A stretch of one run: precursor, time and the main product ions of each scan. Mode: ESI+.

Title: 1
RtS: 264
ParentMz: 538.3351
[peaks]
87.042, 4478
102.067, 4851
107.090, 5596
121.072, 5000
124.083, 4626
125.063, 4851
133.085, 8208
153.087, 4851
159.105, 5000
166.088, 4626
177.111, 6416
199.128, 4104
218.095, 5674
266.168, 4478
267.132, 5596
289.138, 4253
289.212, 4775
307.129, 4553
331.048, 4329
373.016, 4180
385.157, 4104
401.227, 4180
517.319, 4402
520.674, 5225
522.279, 4702
535.307, 7983
536.323, 5298
538.338, 10000

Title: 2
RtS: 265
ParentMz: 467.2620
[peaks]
127.072, 5617
167.050, 6403
170.054, 5392
177.109, 6629
181.049, 4380
197.236, 7748
224.048, 8760
250.193, 6292
259.161, 5166
290.827, 4830
299.089, 6178
305.184, 5506
307.160, 4941
353.135, 5842
353.243, 5392
359.145, 5506
372.252, 4494
373.258, 5055
387.141, 4719
395.138, 5728
403.141, 6403
415.256, 4494
415.285, 6067
442.728, 8198
448.208, 4719
449.193, 5392
453.314, 7748
465.281, 10000

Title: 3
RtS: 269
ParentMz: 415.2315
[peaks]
95.084, 4956
97.063, 3982
119.093, 4868
121.102, 4778
126.099, 4956
159.110, 4602
171.103, 10000
174.101, 4514
175.112, 5400
193.090, 5044
201.124, 4514
209.084, 4160
209.150, 5488
227.127, 8672
227.165, 5220
241.141, 3982
251.203, 4956
257.094, 4424
275.151, 5488
279.169, 5308
313.206, 5840
358.230, 4070
379.335, 5664
380.237, 4160
396.241, 4514
397.217, 6460
397.244, 4778
400.224, 4160

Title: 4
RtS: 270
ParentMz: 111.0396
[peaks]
79.015, 4587
88.021, 10000
92.944, 3984
97.014, 6543
97.030, 5791
99.016, 3760

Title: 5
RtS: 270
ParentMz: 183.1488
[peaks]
117.979, 2590
123.040, 3132
124.038, 2651
125.064, 2952
137.095, 2771
155.068, 3013
156.140, 4700
159.971, 4216
183.150, 10000

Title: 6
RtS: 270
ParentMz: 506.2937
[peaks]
97.099, 3066
107.088, 3252
125.061, 3252
133.094, 4233
155.101, 3435
181.127, 3252
192.107, 3557
195.103, 3926
224.936, 3252
225.154, 3987
227.126, 10000
245.132, 7607
246.228, 3557
309.223, 5278
321.211, 3557
328.105, 4417
333.153, 3557
370.654, 3804
392.215, 4111
442.201, 4355
450.348, 4478
451.284, 5400
453.242, 3987
469.317, 5645
470.256, 3130
471.258, 3130
498.479, 5522
506.292, 6992

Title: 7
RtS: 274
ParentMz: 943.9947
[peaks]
154.060, 6699
177.051, 4312
197.161, 4771
205.051, 6147
209.084, 4312
234.085, 5044
260.096, 5503
264.200, 5415
277.094, 5137
316.148, 5415
331.185, 4954
335.122, 4771
357.142, 5503
359.100, 5503
424.147, 6240
427.182, 5322
430.166, 5044
437.727, 5503
458.170, 5503
476.064, 4771
527.241, 4863
538.304, 5869
572.671, 5781
589.292, 4678
670.216, 5503
695.272, 4954
770.725, 6055
943.995, 10000

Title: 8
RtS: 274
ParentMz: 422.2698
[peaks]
97.101, 4370
111.112, 3408
125.103, 3853
143.109, 3333
151.109, 3333
171.103, 6743
213.107, 3853
223.100, 3926
227.128, 5557
238.255, 3704
240.297, 3186
249.213, 4148
255.052, 3926
255.103, 3408
273.091, 4075
293.025, 3037
294.173, 3555
321.133, 3037
323.221, 3259
345.153, 4221
369.223, 10000
383.166, 3853
387.237, 7852
388.244, 3186
405.227, 3333
405.263, 4666
420.245, 3333
420.290, 3853

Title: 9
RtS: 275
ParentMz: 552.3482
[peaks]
89.065, 2727
103.074, 2107
115.967, 2520
124.083, 2976
151.074, 2396
184.079, 2644
192.094, 1818
223.106, 2107
227.118, 2273
230.114, 2520
251.093, 2190
260.141, 1859
269.144, 2314
290.212, 3635
375.211, 2396
416.262, 2852
435.177, 2107
486.258, 2438
493.280, 2314
511.130, 1901
511.426, 2107
518.319, 2025
526.985, 2148
527.487, 1942
535.255, 1901
539.259, 1901
550.304, 1859
552.348, 10000

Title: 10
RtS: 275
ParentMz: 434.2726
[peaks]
76.046, 5000
96.091, 4558
99.083, 4265
111.081, 3677
149.133, 4043
155.069, 4412
165.024, 3604
165.082, 3970
169.117, 4927
179.070, 3457
187.134, 3823
192.116, 5884
227.121, 10000
231.120, 3750
235.135, 4927
250.146, 3604
262.178, 4043
303.108, 3896
313.207, 4119
328.056, 3530
361.182, 4265
373.246, 4927
398.238, 4927
401.257, 5000
415.232, 4558
416.225, 4043
417.257, 4043
432.243, 4043

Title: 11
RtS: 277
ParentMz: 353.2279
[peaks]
180.141, 3826
187.150, 3479
189.124, 5391
213.145, 3479
217.110, 3826
225.103, 4609
240.910, 4175
261.126, 1652
317.170, 4087
319.184, 3130
335.253, 4871
336.955, 5654
351.169, 3740
351.212, 3303
353.232, 10000

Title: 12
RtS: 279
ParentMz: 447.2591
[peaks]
95.088, 6744
99.079, 7095
109.097, 6047
118.094, 7327
123.042, 5815
125.100, 5464
133.066, 6744
147.096, 5464
189.107, 7559
203.133, 5934
213.116, 6398
227.049, 5464
227.124, 6744
245.136, 10000
250.161, 6630
271.151, 6863
275.207, 8024
299.147, 6976
375.261, 7327
380.271, 8024
393.251, 6166
395.246, 6744
411.288, 5934
412.236, 5697
427.301, 5934
430.256, 8142
431.255, 6047
445.218, 5934

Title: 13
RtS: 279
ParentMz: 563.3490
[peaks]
89.057, 2292
125.097, 3611
149.024, 2537
151.040, 2878
154.065, 2244
155.101, 2488
175.090, 3562
177.115, 2830
193.054, 7466
201.133, 3660
207.082, 2634
208.145, 2878
253.135, 2488
257.148, 2537
266.139, 2244
279.159, 2732
339.122, 2927
355.946, 2537
365.239, 2585
371.202, 2488
459.272, 3074
499.227, 2781
525.375, 3220
529.259, 2341
543.273, 2634
544.014, 3269
561.345, 3853
563.348, 10000

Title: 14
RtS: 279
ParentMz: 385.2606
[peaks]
99.048, 6665
101.072, 7637
105.072, 8057
129.848, 833
136.953, 6528
179.070, 5557
190.077, 6113
201.064, 6387
207.068, 7085
215.126, 5000
218.910, 5972
250.935, 8335
267.099, 7085
303.111, 6250
303.741, 833
331.203, 5278
332.184, 6113
349.272, 4583
367.197, 10000
368.285, 7500
369.178, 5835
369.232, 5278
370.405, 1111
383.236, 5137

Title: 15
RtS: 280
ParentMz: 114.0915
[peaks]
95.051, 1752
114.091, 10000

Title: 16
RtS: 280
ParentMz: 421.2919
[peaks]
122.071, 2781
123.119, 4211
133.105, 4360
139.046, 3459
149.094, 3008
165.093, 2106
171.103, 4963
171.134, 4888
194.121, 2856
199.094, 2708
209.112, 4136
213.145, 2632
217.139, 3533
235.041, 4360
243.127, 2932
289.053, 4587
298.237, 3384
316.091, 2180
333.160, 5938
360.019, 3984
383.259, 3083
385.227, 3083
385.252, 3984
401.167, 1504
405.230, 3459
406.236, 3909
419.240, 9849
421.287, 10000

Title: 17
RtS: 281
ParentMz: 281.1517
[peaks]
95.913, 3901
105.068, 4390
107.049, 4958
109.099, 4634
115.052, 4553
123.115, 4714
129.068, 3821
133.067, 4878
134.068, 4229
135.039, 5527
147.087, 5933
156.135, 5283
163.073, 4797
165.062, 4473
175.146, 4878
181.121, 3984
187.115, 4309
189.132, 3740
193.073, 5693
196.090, 3740
207.183, 4634
211.074, 10000
220.935, 5283
226.094, 3821
227.127, 4146
237.130, 4878
251.112, 5693
265.206, 4390

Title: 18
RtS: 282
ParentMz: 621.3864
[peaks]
80.056, 8027
89.070, 7368
143.107, 6841
160.056, 7500
168.102, 7764
175.089, 6577
177.112, 6841
183.031, 8423
193.057, 9868
210.114, 8687
227.127, 6577
230.154, 9736
252.177, 8555
271.068, 7632
287.161, 9736
301.187, 10000
311.222, 8687
315.007, 8159
352.168, 6841
364.898, 8813
396.241, 7764
441.270, 6841
514.280, 7236
562.559, 7236
592.317, 6841
618.374, 7764
619.220, 8291
619.378, 8027

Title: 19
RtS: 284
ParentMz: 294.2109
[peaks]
149.029, 4180
155.103, 4629
160.061, 4926
181.085, 7018
183.042, 2537
194.119, 7018
195.100, 6269
199.998, 8657
204.095, 7018
211.076, 7018
212.910, 896
216.227, 2687
220.099, 5671
221.109, 10000
233.079, 7315
236.916, 6569
237.098, 9852
247.205, 7912
259.125, 5671
276.125, 5074
277.117, 7912

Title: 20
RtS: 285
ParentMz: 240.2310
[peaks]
95.086, 1808
105.033, 2177
134.066, 1698
135.078, 1033
157.107, 1808
163.081, 1735
165.085, 1735
183.007, 1476
205.196, 996
221.136, 2693
223.023, 2140
240.231, 10000

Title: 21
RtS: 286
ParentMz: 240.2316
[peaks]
89.068, 1666
90.977, 2969
111.121, 3020
127.048, 1302
143.031, 3230
163.066, 2084
165.159, 3074
179.038, 1562
183.176, 573
194.119, 2917
195.120, 2708
210.123, 3801
223.118, 3281
223.183, 2240
224.170, 2291
240.230, 10000

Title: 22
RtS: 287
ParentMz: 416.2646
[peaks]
91.053, 5664
132.169, 6284
139.114, 4424
151.106, 3982
175.107, 3894
181.052, 4602
189.108, 5752
191.096, 4778
197.119, 4160
200.144, 5044
208.137, 3982
211.134, 10000
221.944, 4690
227.082, 4514
227.142, 5664
233.112, 4160
239.164, 4070
288.253, 5664
309.118, 4070
345.201, 5044
353.199, 3982
355.114, 5308
365.237, 9116
379.240, 5928
381.269, 5044
399.235, 3806
401.243, 5664
416.259, 4778

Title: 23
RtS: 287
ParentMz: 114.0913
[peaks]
114.092, 10000
114.369, 288

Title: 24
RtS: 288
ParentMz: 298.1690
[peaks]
85.064, 3750
110.100, 4197
121.105, 8931
142.962, 2769
158.997, 4644
159.062, 5181
177.115, 3750
182.072, 2856
222.960, 1697
228.059, 2856
237.133, 3750
239.198, 3394
239.927, 4197
240.229, 10000
241.231, 5088
243.090, 3572
261.181, 2322
279.227, 4910
281.139, 3481
281.216, 5444
283.196, 3840
286.097, 3303
296.294, 4375

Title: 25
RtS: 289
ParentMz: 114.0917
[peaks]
92.925, 1965
114.091, 10000

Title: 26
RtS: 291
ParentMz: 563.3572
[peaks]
89.070, 4000
113.095, 7930
119.092, 4000
126.097, 4359
133.089, 6000
154.067, 4073
168.993, 5429
190.120, 4286
193.045, 5000
201.107, 4073
207.131, 4216
222.077, 3714
262.149, 3644
293.168, 3787
331.178, 5429
345.186, 4073
371.149, 3857
373.173, 4143
381.001, 3857
402.179, 3930
407.045, 3714
422.200, 5286
436.850, 3714
447.283, 3857
468.198, 3930
473.307, 4143
510.361, 3930
561.336, 10000

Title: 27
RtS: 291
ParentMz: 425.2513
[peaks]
103.052, 4824
121.100, 6118
123.079, 7764
125.092, 6118
139.053, 5649
149.092, 9531
167.124, 8472
176.100, 6118
189.146, 6470
203.142, 9175
219.086, 4824
221.154, 4824
242.208, 6118
255.023, 7412
263.160, 5176
339.851, 10000
345.315, 4353
355.189, 4470
363.179, 4941
372.018, 5176
373.238, 5410
377.120, 6821
378.236, 5649
389.262, 5176
406.256, 4707
407.338, 4353
416.193, 6470
423.228, 9175

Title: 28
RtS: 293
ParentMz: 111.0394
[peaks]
87.002, 7046
88.025, 10000
91.028, 5913
96.010, 6694
97.033, 3652
99.011, 5044

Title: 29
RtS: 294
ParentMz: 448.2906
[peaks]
100.045, 4272
127.110, 5093
133.065, 10000
135.112, 4456
150.079, 4272
163.073, 3909
166.090, 4363
169.122, 4819
171.105, 5000
174.075, 4636
175.110, 5820
189.113, 4456
201.150, 3999
215.135, 6548
228.131, 4456
245.140, 5908
247.962, 4456
252.061, 3818
299.096, 4819
319.194, 6001
333.210, 3728
344.961, 4727
347.228, 4272
415.244, 4456
429.292, 4456
430.240, 3818
430.302, 3999
431.255, 3909

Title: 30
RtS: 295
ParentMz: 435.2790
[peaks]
115.074, 4561
134.068, 5122
161.127, 3760
167.083, 3601
185.097, 3521
214.121, 3999
221.130, 3120
228.179, 4719
251.174, 2959
265.186, 4641
295.159, 4641
297.174, 5039
300.221, 4241
307.080, 3279
315.240, 3679
341.172, 4080
378.070, 3760
378.305, 3999
389.225, 3440
395.146, 4880
397.219, 3679
412.143, 3521
415.240, 3120
417.276, 3921
433.254, 6401
433.259, 4800
433.346, 5039
435.275, 10000

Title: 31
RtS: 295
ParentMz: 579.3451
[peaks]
89.057, 3684
90.981, 4736
99.047, 3684
131.049, 5488
149.133, 3984
161.983, 4512
191.111, 4136
250.148, 3684
275.085, 4060
286.682, 4360
353.183, 4211
363.179, 4360
376.213, 3835
381.242, 5039
389.142, 3984
401.251, 4963
417.235, 3984
423.152, 4136
460.858, 4436
501.272, 3835
508.167, 4512
509.329, 4587
526.369, 3760
544.316, 4963
545.348, 4587
560.315, 4963
577.332, 7896
579.350, 10000

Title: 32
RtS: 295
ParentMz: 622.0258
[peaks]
102.063, 4910
110.036, 10000
111.077, 6455
133.082, 5093
154.136, 6636
167.070, 5547
177.113, 10000
183.101, 5454
195.097, 6001
207.136, 6636
211.133, 5454
217.148, 5000
254.924, 5820
313.949, 5000
329.960, 5547
360.166, 5000
370.195, 5093
385.102, 5547
398.230, 5093
399.171, 6001
417.109, 5000
510.042, 5635
587.353, 7910
603.271, 8638
603.338, 7090
619.361, 6001
619.394, 7817
622.029, 8545

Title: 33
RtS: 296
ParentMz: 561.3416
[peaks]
89.059, 4443
102.059, 4075
112.093, 4221
154.058, 4814
167.073, 4741
177.091, 4148
177.115, 9111
193.056, 3777
199.105, 4666
213.119, 4741
225.115, 3926
227.124, 10000
231.138, 4075
288.172, 5112
311.187, 4221
321.251, 4075
335.224, 4814
358.188, 5186
376.255, 3853
408.213, 4963
447.274, 4666
497.270, 3999
500.133, 4297
503.299, 3926
512.402, 4741
541.386, 4075
548.512, 4519
559.326, 6816

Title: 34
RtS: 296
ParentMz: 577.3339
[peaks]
90.981, 5142
125.097, 4429
147.113, 4644
163.154, 6069
188.122, 4429
191.070, 3713
194.044, 3501
217.116, 4143
221.148, 3572
261.049, 4644
265.133, 4714
275.211, 4785
300.204, 3857
333.168, 4285
337.196, 4714
374.337, 3713
375.211, 3787
384.700, 3713
403.196, 4570
523.327, 4214
531.627, 4072
541.305, 4143
550.129, 4358
559.333, 3857
565.349, 3572
575.272, 5645
575.356, 4358
577.331, 10000

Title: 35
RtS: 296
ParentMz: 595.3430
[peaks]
111.081, 5976
133.087, 8259
137.060, 7498
140.067, 6194
190.115, 8372
199.122, 6846
208.960, 10000
220.132, 5652
227.141, 7389
231.141, 8259
237.081, 6737
269.170, 5761
277.135, 7607
305.209, 5543
325.196, 5976
332.144, 6413
334.300, 5652
343.898, 7607
347.224, 6304
353.232, 8802
359.028, 6413
393.220, 7065
395.260, 6194
399.195, 5761
408.233, 5543
440.205, 6085
452.231, 6304
526.287, 5433

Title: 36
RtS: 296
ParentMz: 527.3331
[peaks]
119.083, 6711
124.122, 7978
163.109, 6961
169.122, 7850
181.121, 5569
193.156, 7217
206.125, 5569
207.140, 6711
217.148, 5569
239.148, 7345
245.149, 6583
263.157, 5950
265.160, 10000
317.152, 8228
321.101, 6456
346.883, 5569
391.204, 7217
403.100, 5445
411.195, 5697
427.231, 5569
447.253, 5317
457.268, 5822
471.213, 5569
481.239, 6328
484.152, 6078
489.239, 7345
495.326, 8228
511.359, 5822

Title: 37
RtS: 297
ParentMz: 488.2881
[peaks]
107.095, 9163
125.090, 5953
127.079, 5714
131.083, 5833
147.113, 5000
155.103, 7377
181.121, 5236
193.161, 6667
227.127, 10000
231.147, 5475
235.147, 5833
246.106, 5594
283.152, 6428
285.166, 6667
336.069, 6786
351.127, 5236
356.111, 7257
356.201, 5594
413.253, 5833
419.199, 5833
427.264, 6188
432.254, 5120
447.227, 6902
451.310, 5953
453.249, 7377
469.239, 5236
469.308, 8572
471.263, 6667

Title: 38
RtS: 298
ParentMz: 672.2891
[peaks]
89.060, 943
124.080, 783
125.001, 783
133.087, 955
155.066, 673
172.100, 661
177.111, 698
213.113, 686
219.110, 661
221.142, 710
232.139, 772
237.081, 967
240.244, 649
265.160, 710
270.133, 649
285.130, 649
306.213, 661
405.203, 857
445.275, 686
466.445, 821
472.280, 1126
513.821, 698
517.333, 686
548.908, 735
637.377, 673
639.345, 649
642.552, 772
672.290, 10000

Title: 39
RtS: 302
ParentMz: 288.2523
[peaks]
99.084, 10000
113.065, 7723
146.073, 3409
155.105, 6022
173.132, 5114
195.142, 7951
217.192, 7837
220.938, 5000
227.201, 6591
228.206, 4886
229.036, 4545
233.045, 5114
248.006, 3182
270.149, 6705
270.283, 6932
272.231, 5566

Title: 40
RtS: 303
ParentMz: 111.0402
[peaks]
79.018, 5044
88.023, 5044
89.508, 3699
98.513, 10000
100.035, 4202

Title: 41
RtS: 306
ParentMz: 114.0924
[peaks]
82.999, 1602
114.092, 10000

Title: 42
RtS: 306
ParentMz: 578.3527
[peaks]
80.052, 5440
110.039, 6797
117.089, 4954
133.088, 5635
143.109, 6311
146.095, 10000
149.024, 6120
153.087, 5245
166.098, 8158
175.091, 5050
189.112, 7187
191.103, 5050
193.048, 5635
199.128, 5149
229.122, 5340
232.136, 5245
237.112, 5440
238.166, 7477
251.137, 5149
299.110, 5730
358.207, 7091
363.252, 5149
385.214, 5050
433.868, 5340
522.245, 4954
536.976, 8062
543.363, 8448
575.329, 9710

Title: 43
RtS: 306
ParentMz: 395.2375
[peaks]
84.040, 9017
133.084, 8691
139.048, 8359
144.937, 6395
147.079, 8525
149.012, 4262
175.112, 8359
189.127, 8033
191.142, 5412
195.139, 8850
200.113, 8525
204.127, 6721
205.167, 7542
231.105, 7708
292.763, 6066
294.756, 5904
297.201, 2458
341.264, 10000
342.230, 8199
357.275, 3608
360.261, 6395
361.250, 8525
362.241, 5083
373.657, 3115
377.197, 5246
377.267, 9508
377.309, 5904
393.244, 7216

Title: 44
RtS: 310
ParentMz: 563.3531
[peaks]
91.053, 5743
123.037, 5425
137.093, 6061
143.105, 7019
172.144, 6168
176.071, 8294
178.021, 7019
183.098, 5425
193.037, 5425
208.139, 6804
217.143, 6168
221.147, 10000
245.143, 5425
253.793, 5743
277.143, 6701
301.259, 7444
361.220, 5953
371.259, 8294
373.204, 7336
423.210, 6168
431.284, 6061
481.173, 5743
487.278, 6061
503.210, 7336
515.173, 5636
545.685, 7229
560.622, 5850
561.331, 7977

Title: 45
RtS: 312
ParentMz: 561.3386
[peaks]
87.063, 6816
111.079, 4778
137.105, 6724
157.083, 4690
161.135, 5576
165.085, 4778
167.101, 5132
169.086, 5220
170.093, 5308
171.061, 5044
183.063, 5308
193.047, 7256
218.154, 5664
227.121, 5220
261.133, 5400
265.076, 6016
267.174, 5400
316.232, 4602
333.265, 6816
339.192, 5044
359.235, 9648
405.254, 4602
421.253, 5220
506.353, 4602
545.067, 5220
554.811, 5752
559.319, 8232
561.338, 10000

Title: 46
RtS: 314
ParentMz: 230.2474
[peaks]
80.947, 1753
86.000, 438
112.070, 1475
137.130, 2072
169.158, 2151
230.245, 10000

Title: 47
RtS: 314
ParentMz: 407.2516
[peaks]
80.949, 3359
90.975, 3120
93.044, 3679
115.038, 4719
121.039, 10000
155.165, 3601
177.160, 2720
179.107, 3120
215.146, 3359
223.834, 5200
237.007, 4800
243.162, 4241
266.204, 2959
285.197, 3921
300.135, 4641
302.216, 4080
306.700, 4880
312.138, 3120
339.141, 3120
360.955, 4641
370.230, 3201
371.282, 3921
377.656, 5361
389.253, 2800
389.288, 3201
390.249, 3521
392.306, 3359
405.255, 4719

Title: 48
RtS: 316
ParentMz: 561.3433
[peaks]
149.111, 4031
165.085, 3721
171.116, 5039
179.131, 3953
193.123, 3333
215.129, 3489
222.160, 3643
223.136, 3721
229.129, 3333
231.122, 4419
257.069, 3257
267.181, 3567
276.155, 4651
279.199, 3953
337.225, 4961
339.206, 4497
356.238, 5039
385.059, 3333
391.141, 5039
393.172, 3567
399.119, 4419
424.896, 3257
477.283, 3643
523.363, 3567
530.793, 4263
554.834, 4651
559.323, 3953
561.341, 10000

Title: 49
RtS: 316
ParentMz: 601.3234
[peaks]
107.086, 4707
123.075, 4622
125.095, 4958
133.084, 8320
149.099, 4707
169.006, 5547
189.110, 10000
190.134, 5630
205.122, 4370
206.051, 5127
220.099, 4033
223.162, 5210
224.140, 5127
227.061, 4202
227.126, 4790
233.091, 4370
294.278, 4707
303.222, 4453
326.872, 4622
352.276, 5044
357.038, 4958
374.914, 5713
397.219, 7227
399.230, 4958
407.053, 4285
518.169, 5210
569.316, 4453
599.362, 5376

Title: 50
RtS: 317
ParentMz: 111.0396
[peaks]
87.004, 10000
98.019, 6343
100.035, 8657
109.022, 6831

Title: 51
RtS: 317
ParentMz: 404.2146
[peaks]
109.101, 4443
139.079, 2905
169.093, 4871
175.013, 7178
181.089, 3674
187.093, 5298
201.161, 4785
229.147, 3845
231.077, 2991
237.945, 3674
242.208, 4443
245.137, 3760
279.086, 5811
288.878, 2905
291.190, 3162
306.157, 4358
323.156, 3589
328.060, 3931
331.135, 10000
332.124, 4016
340.236, 3845
353.310, 4871
367.210, 4871
367.241, 3247
387.199, 6582
388.198, 3162
388.237, 3418
401.227, 3418

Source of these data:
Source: Homo sapiens
Acquired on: maXis
Method: C18 positive ESI, maXis Q-TOF
Time: week 9
Treatment: personal products resumed
Material: skin swab, Arm
Clinical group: healthy
Project: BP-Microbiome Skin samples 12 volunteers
